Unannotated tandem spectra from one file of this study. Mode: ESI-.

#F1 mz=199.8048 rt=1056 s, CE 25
137.0967, 22
155.1074, 36
162.8386, 999
163.8391, 58
164.8357, 896
199.8046, 701

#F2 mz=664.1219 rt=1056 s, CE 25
212.0011, 999
213.0047, 55

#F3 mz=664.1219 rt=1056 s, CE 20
212.0011, 999
213.0047, 55

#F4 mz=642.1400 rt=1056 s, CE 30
79.9560, 26
80.9638, 40
212.0011, 999
213.0047, 56

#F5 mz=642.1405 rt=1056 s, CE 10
212.0017, 999
213.0053, 54

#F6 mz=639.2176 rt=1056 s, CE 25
72.9916, 24
96.9588, 65
113.0231, 64
133.0130, 52
153.0156, 51
154.9949, 381
175.0233, 31
187.0964, 112
193.0342, 541
194.0373, 28
209.0784, 999
210.0816, 65
212.0011, 144
215.0161, 664
216.0192, 34
386.1236, 190
387.1269, 31
408.1057, 61
428.1125, 34
429.1299, 245
430.1326, 41
451.1116, 69

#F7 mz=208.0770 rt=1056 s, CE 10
208.0768, 999

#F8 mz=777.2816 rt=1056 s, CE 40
96.9600, 246
113.0243, 38
385.1692, 999

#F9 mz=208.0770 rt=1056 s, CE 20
208.0768, 999

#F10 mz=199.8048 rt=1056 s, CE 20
137.0965, 13
141.0915, 12
154.8937, 22
155.1073, 25
162.8387, 498
163.8391, 29
164.8357, 453
180.9117, 12
199.8047, 999

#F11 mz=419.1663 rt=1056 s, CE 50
85.0282, 22
125.0960, 48
141.0910, 98
181.0836, 243
183.0992, 97
209.0786, 999
210.0819, 76
227.0768, 23
243.0539, 23

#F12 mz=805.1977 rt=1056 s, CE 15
113.0242, 21
175.0247, 31
193.0353, 64
391.1037, 85
413.0854, 999
431.0956, 34
589.1174, 63
629.1639, 66

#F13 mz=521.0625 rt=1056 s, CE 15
175.0243, 25
258.9769, 26
304.9142, 22
345.0298, 22
415.0341, 28
475.0559, 999
484.9998, 26

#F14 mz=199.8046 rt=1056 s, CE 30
162.8388, 999
163.8392, 64
164.8358, 930
199.8046, 266

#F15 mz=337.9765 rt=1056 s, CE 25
78.9581, 13
96.9592, 112
113.0233, 9
145.0607, 11
151.8863, 22
160.8410, 8
186.8553, 11
195.8762, 12
209.0785, 7
209.8920, 47
212.0017, 16
222.8996, 13
230.0240, 9
243.0547, 12
248.0347, 13
249.9960, 8
250.9309, 10
257.9173, 7
259.0267, 28
269.1506, 14
271.0496, 228
337.9759, 999

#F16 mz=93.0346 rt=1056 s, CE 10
90.9042, 7
93.0344, 999

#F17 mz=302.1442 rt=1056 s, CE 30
75.0085, 26
76.0225, 371
163.1128, 45
166.9242, 35
181.1234, 999
225.1132, 34
228.1395, 171
258.0310, 64
258.1501, 394

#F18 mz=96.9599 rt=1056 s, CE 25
78.9588, 48
79.9571, 53
96.9599, 999

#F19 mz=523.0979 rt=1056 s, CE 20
102.9567, 468
113.0243, 195
175.0247, 146
193.0356, 130
232.9835, 126
264.9209, 80
279.0771, 560
279.1352, 284
347.0636, 59
347.1499, 34
365.0084, 50
397.1503, 70
455.0700, 53
455.1096, 999
455.1898, 39
487.0466, 85

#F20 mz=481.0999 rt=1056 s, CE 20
96.9590, 999
113.0233, 116
175.0238, 59
193.0339, 29
212.0014, 72
305.0671, 37
344.9934, 22
361.0494, 49
361.1497, 478
362.1531, 60
383.1319, 334
384.1352, 41
481.0994, 515

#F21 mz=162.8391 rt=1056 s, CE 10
118.9925, 12
119.0500, 12
162.8390, 999

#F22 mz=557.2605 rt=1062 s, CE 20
96.9585, 5
113.0228, 5
557.2595, 999

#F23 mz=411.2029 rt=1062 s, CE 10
342.9629, 5
411.2022, 999

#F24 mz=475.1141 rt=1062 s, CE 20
113.0238, 50
175.0243, 30
193.0349, 21
383.1022, 43
429.1077, 999
430.1111, 58

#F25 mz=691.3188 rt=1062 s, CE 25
345.1548, 999
346.1580, 58

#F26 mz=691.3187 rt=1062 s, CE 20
345.1547, 999
346.1581, 70

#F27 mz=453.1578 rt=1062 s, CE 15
113.0243, 53
175.0248, 45
193.0354, 26
217.0468, 26
385.1695, 999
453.1568, 826

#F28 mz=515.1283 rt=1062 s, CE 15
113.0238, 12
174.9554, 6
175.0243, 14
193.0350, 5
214.9872, 6
216.9663, 18
242.9436, 33
276.9872, 6
310.9305, 16
378.9185, 6
385.1689, 20
447.0811, 32
447.2230, 10
448.0782, 6
469.0733, 6
469.1383, 9
515.1267, 999

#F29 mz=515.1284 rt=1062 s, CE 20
87.0085, 5
113.0242, 35
142.9657, 10
174.9556, 19
175.0247, 26
180.9119, 7
193.0348, 12
214.9870, 11
216.9664, 30
242.9436, 37
310.8570, 6
310.9310, 8
339.0375, 18
339.1816, 6
385.1693, 113
403.0907, 10
447.0806, 17
469.0736, 13
469.1389, 14
479.2517, 5
515.1269, 999

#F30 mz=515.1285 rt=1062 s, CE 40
85.0294, 30
96.9600, 467
113.0243, 55
174.9560, 43
180.9125, 136
385.1693, 999
515.1285, 36

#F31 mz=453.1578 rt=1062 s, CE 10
113.0241, 12
175.0248, 21
193.0353, 6
215.0174, 10
217.0468, 18
304.9141, 10
385.1698, 208
453.1569, 999

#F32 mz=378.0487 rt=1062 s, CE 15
113.0242, 28
158.0372, 26
174.9560, 115
237.9943, 999
242.9436, 97
287.1654, 25
317.1759, 52
318.1794, 38
320.0863, 21
378.0469, 202

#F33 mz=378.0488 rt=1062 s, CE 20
113.0243, 42
158.0372, 102
174.9560, 164
237.9943, 999
242.9438, 44
287.1654, 25
317.1760, 46
318.1796, 37
320.0861, 23
378.0452, 42

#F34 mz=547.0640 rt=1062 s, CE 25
96.9590, 999
113.0233, 63
175.0238, 30
248.9476, 39
384.1082, 25
427.1137, 34

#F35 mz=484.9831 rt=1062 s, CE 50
85.0283, 27
96.9589, 30
110.9746, 55
116.9272, 27
121.0281, 20
151.0389, 999
152.0422, 60
230.9958, 56

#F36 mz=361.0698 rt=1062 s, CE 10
113.0238, 10
175.0243, 7
361.0696, 999

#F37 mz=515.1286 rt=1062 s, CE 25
85.0291, 14
87.0083, 17
113.0243, 82
142.9661, 22
174.9561, 63
175.0247, 38
180.9126, 51
193.0351, 18
216.9669, 42
226.9181, 37
242.9437, 53
258.9770, 16
293.0708, 16
339.0378, 22
385.1694, 693
403.0908, 29
469.0757, 16
515.1271, 999

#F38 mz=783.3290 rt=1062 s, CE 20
113.0241, 21
193.0349, 22
385.1694, 999
397.1507, 33

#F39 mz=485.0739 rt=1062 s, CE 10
96.9590, 13
113.0234, 8
174.9550, 7
175.0240, 13
193.0345, 9
230.9962, 7
232.9824, 9
406.0905, 43
427.1144, 70
428.1180, 9
438.0277, 7
439.0312, 7
449.0963, 101
450.0995, 12
485.0730, 999

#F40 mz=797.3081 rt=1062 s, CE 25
113.0241, 29
345.1558, 23
385.1693, 999

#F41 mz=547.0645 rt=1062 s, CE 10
96.9594, 607
427.1144, 26
458.0324, 37
501.0383, 59
547.0642, 999

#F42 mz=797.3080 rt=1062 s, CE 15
385.1692, 999
411.1289, 25

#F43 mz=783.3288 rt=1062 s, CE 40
96.9600, 249
113.0243, 24
385.1694, 999

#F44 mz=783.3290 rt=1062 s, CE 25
385.1694, 999

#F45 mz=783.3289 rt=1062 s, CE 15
385.1694, 999
397.1505, 25

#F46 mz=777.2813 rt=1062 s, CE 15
193.0351, 21
385.1693, 999
391.1036, 22

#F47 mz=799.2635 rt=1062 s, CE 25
113.0242, 62
175.0247, 41
193.0353, 60
385.1690, 999
413.0855, 36
467.1719, 31
583.1837, 46
623.2297, 88

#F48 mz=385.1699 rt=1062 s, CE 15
113.0243, 999
175.0247, 588
193.0352, 387
194.0387, 212

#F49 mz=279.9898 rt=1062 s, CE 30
79.9566, 175
80.9645, 225
121.0288, 75
126.9041, 35
132.0448, 87
146.9606, 82
151.0394, 347
160.9762, 67
172.8854, 53
179.0018, 25
206.9973, 90
212.0018, 999
213.0054, 73
221.0792, 48
252.8419, 23

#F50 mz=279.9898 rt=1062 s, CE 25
79.9566, 51
80.9645, 86
121.0288, 40
146.9605, 52
151.0394, 216
160.9762, 49
172.8852, 21
206.9971, 98
212.0018, 999
213.0055, 67
252.8421, 25

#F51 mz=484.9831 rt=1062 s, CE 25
96.9590, 20
110.9745, 27
113.0232, 25
151.0389, 147
230.9959, 999
231.9995, 65

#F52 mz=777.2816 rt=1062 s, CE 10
385.1695, 999
391.1037, 27

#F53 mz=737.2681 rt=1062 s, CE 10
193.0353, 35
345.1557, 999
391.1037, 466

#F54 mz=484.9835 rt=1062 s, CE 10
230.9964, 999
231.9998, 59
484.9828, 180

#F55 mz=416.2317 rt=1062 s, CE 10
113.0240, 31
175.0245, 24
193.0347, 7
257.0278, 7
259.1818, 9
349.1491, 6
374.2082, 7
416.2305, 999

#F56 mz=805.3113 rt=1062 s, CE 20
113.0243, 434
175.0249, 528
193.0351, 52
345.1566, 22
385.1696, 999
397.1508, 969
398.1531, 21
419.1344, 21
467.1715, 82
481.1518, 41
521.1834, 86
541.1731, 102
583.1836, 143
629.2766, 65
805.3097, 30

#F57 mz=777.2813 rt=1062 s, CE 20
193.0353, 34
385.1692, 999

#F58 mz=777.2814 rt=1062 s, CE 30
113.0242, 30
193.0355, 28
385.1692, 999

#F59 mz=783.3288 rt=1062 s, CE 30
113.0243, 24
385.1694, 999

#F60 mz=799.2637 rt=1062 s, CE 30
96.9600, 21
113.0243, 63
171.0815, 25
175.0247, 34
193.0354, 44
385.1692, 999

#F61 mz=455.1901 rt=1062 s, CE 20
113.0233, 59
175.0237, 29
387.2018, 999
388.2053, 153
455.1891, 239

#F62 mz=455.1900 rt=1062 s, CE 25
75.0075, 23
113.0233, 60
175.0238, 21
193.0344, 21
387.2018, 999
388.2052, 144
455.1883, 41

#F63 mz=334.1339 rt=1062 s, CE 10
198.9360, 8
334.1332, 999

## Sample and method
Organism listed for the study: Homo sapiens
Study: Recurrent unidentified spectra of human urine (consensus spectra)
